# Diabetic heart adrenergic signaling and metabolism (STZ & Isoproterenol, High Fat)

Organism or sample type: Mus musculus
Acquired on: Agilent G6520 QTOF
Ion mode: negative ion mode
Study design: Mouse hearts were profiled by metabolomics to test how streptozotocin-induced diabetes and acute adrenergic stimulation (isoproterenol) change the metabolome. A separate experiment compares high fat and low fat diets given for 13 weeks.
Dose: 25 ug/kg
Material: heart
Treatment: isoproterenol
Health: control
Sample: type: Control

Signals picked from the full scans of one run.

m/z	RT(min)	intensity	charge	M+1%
995.554	4.82	7.9e2	-	-
485.309	4.87	2.0e3	-	-
126.013	4.87	1.3e3	-	-
683.567	4.87	8.3e2	-	-
195.129	4.89	2.1e3	-	-
443.114	4.89	1.4e3	-	-
357.033	4.89	8.8e2	-	-
342.120	4.89	8.1e2	-	-
379.342	4.90	1.1e3	-	-
282.072	4.92	3.5e3	-	-
309.184	4.92	1.3e3	-	-
795.496	4.92	1.2e3	1	69
474.172	4.92	1.2e3	-	-
646.589	4.92	9.5e2	-	-
380.079	4.92	8.6e2	-	-
938.972	4.92	8.1e2	-	-
185.144	4.94	2.5e3	-	-
570.444	4.94	1.4e3	1	40
534.469	4.94	1.1e3	-	-
465.133	4.94	8.4e2	-	-
168.998	4.95	3.2e3	-	-
570.446	4.95	1.5e3	1	35
442.117	4.95	1.0e3	-	-
214.056	4.97	8.0e2	-	-
220.136	4.99	1.6e3	-	-
311.274	4.99	1.2e3	-	-
127.007	4.99	1.1e3	-	-
359.127	4.99	9.1e2	-	-
457.158	4.99	8.8e2	-	-
901.474	4.99	8.6e2	-	-
337.223	4.99	8.3e2	-	-
312.211	4.99	8.0e2	-	-
237.139	5.00	2.2e3	-	-
236.095	5.00	1.9e3	-	-
264.046	5.00	1.7e3	-	-
241.081	5.00	1.6e3	-	-
822.545	5.00	8.9e2	-	-
353.328	5.02	3.8e3	1	34
271.216	5.02	3.6e3	-	-
216.156	5.02	1.4e3	-	-
170.002	5.04	1.5e3	-	-
995.554	5.04	1.2e3	-	-
189.015	5.04	8.3e2	-	-
301.078	5.05	1.1e3	-	-
257.228	5.05	9.9e2	-	-
221.060	5.05	9.1e2	-	-
457.152	5.05	8.5e2	-	-
436.148	5.07	2.5e3	-	-
98.001	5.07	2.2e3	-	-
1088.639	5.07	1.2e3	-	-
311.210	5.09	3.5e3	1	25
1159.956	5.09	9.0e2	-	-
272.219	5.09	8.3e2	-	-
113.046	5.10	8.5e2	-	-
958.199	5.10	8.0e2	-	-
473.165	5.12	2.0e3	-	-
994.554	5.12	1.5e3	-	-
381.107	5.12	1.1e3	-	-
229.073	5.12	9.0e2	-	-
748.486	5.14	1.6e3	-	-
793.529	5.14	9.3e2	-	-
213.954	5.14	8.6e2	-	-
1069.585	5.14	8.5e2	-	-
145.993	5.15	2.5e3	-	-
474.174	5.15	1.3e3	-	-
899.467	5.15	1.2e3	-	-
501.280	5.17	1.3e3	-	-
1033.608	5.17	9.9e2	-	-
993.550	5.18	2.2e3	-	-
269.122	5.18	1.5e3	-	-
900.463	5.20	1.8e3	1	55
1051.031	5.20	1.8e3	-	-
172.133	5.20	1.8e3	-	-
311.275	5.20	9.8e2	-	-
772.495	5.22	3.3e3	1	61
898.462	5.22	2.0e3	-	-
343.100	5.22	1.3e3	-	-
471.330	5.23	1.4e3	-	-
337.295	5.23	1.0e3	-	-
241.196	5.25	9.7e2	-	-
150.033	5.25	9.2e2	-	-
149.038	5.27	9.5e2	-	-
359.124	5.27	9.1e2	-	-
89.037	5.28	2.9e3	-	-
307.251	5.28	1.5e3	-	-
269.222	5.28	1.3e3	-	-
287.149	5.28	8.6e2	-	-
212.057	5.30	1.8e3	-	-
97.022	5.30	1.5e3	-	-
241.080	5.30	1.5e3	-	-
496.140	5.30	1.3e3	-	-
211.120	5.32	1.2e3	-	-
185.109	5.32	9.2e2	-	-
284.253	5.33	2.2e3	-	-
169.114	5.33	2.0e3	-	-
442.120	5.33	1.0e3	-	-
496.144	5.37	1.4e3	1	39
833.599	5.37	9.3e2	-	-
573.153	5.40	1.0e3	-	-
309.199	5.40	1.0e3	-	-
